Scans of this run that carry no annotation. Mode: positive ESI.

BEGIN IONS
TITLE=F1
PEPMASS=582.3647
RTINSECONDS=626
111.0441 11
125.0979 10
158.9627 12
195.9367 10
195.9688 39
226.9420 14
263.9583 29
282.2518 10
282.2780 29
283.2853 10
295.9013 13
331.9407 33
365.1417 10
399.9303 25
467.9203 30
537.5392 18
538.5685 13
582.3690 100
END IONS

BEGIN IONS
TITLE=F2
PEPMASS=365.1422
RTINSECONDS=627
90.9762 91
135.0038 11
147.0130 19
147.9120 14
158.9642 100
163.0775 10
179.1170 12
189.0822 9
209.0880 10
226.9471 76
230.9835 10
261.1221 13
298.9708 11
310.3263 12
324.3270 10
363.1898 22
363.2530 31
363.3092 13
END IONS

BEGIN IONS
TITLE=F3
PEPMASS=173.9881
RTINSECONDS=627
105.0069 39
118.0433 68
133.0743 41
161.0928 36
173.9895 100
END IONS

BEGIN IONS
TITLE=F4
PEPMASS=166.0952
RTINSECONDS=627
82.0423 2
83.0595 2
84.0438 3
85.0416 2
111.0580 2
124.0864 71
125.0817 7
126.0720 2
148.0793 3
151.0221 2
166.0976 100
END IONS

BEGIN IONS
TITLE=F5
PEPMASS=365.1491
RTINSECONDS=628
90.9764 100
128.9535 12
152.0879 12
158.9643 85
160.9660 10
162.9970 24
193.0877 11
226.9516 90
227.9549 14
229.0799 11
251.9388 13
278.9512 13
297.1349 11
298.9745 9
347.1902 10
351.9083 9
363.2249 24
363.2563 12
END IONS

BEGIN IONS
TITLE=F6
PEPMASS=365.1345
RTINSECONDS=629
90.9769 18
132.9853 2
152.9624 2
158.9628 12
159.9631 3
162.9958 3
193.0795 3
200.0680 2
207.1085 2
214.0586 2
226.9501 25
243.0976 1
269.8338 2
278.9837 2
345.2061 2
363.1829 2
363.2089 2
365.1342 100
END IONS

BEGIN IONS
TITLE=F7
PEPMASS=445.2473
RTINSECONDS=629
90.9785 17
124.0799 8
133.0221 8
147.0054 15
152.9617 12
172.9908 10
195.9728 19
213.9789 10
226.9493 19
233.0225 10
253.0906 17
331.9436 15
399.2333 44
399.9323 10
400.9294 9
408.0659 11
443.2325 16
443.3299 100
END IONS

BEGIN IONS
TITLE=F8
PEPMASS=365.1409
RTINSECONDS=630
90.9754 13
121.1046 2
123.0012 2
124.0883 2
132.9642 2
158.9637 19
162.9879 3
226.9486 18
228.0869 2
243.0992 2
281.1080 2
291.1738 2
296.9952 2
362.2189 2
363.1695 4
363.2139 2
363.2440 2
365.1365 100
END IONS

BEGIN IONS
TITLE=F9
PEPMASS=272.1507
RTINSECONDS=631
125.0848 12
134.9979 8
148.0818 6
149.0716 11
164.0772 8
172.0870 8
172.9529 6
189.1108 7
199.0040 5
204.9849 7
230.1418 62
231.1247 11
231.1462 13
253.2605 8
270.2793 41
270.3127 7
272.1512 100
END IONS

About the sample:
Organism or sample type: Homo sapiens
MS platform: impact
Sample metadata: clinical group: healthy; time: day 6; method: C18 reverse phase, ESI positive, Maxis Impact HD; material: feces; extract: ethanol-water (9:1)
Dataset: Malawi Legume Study
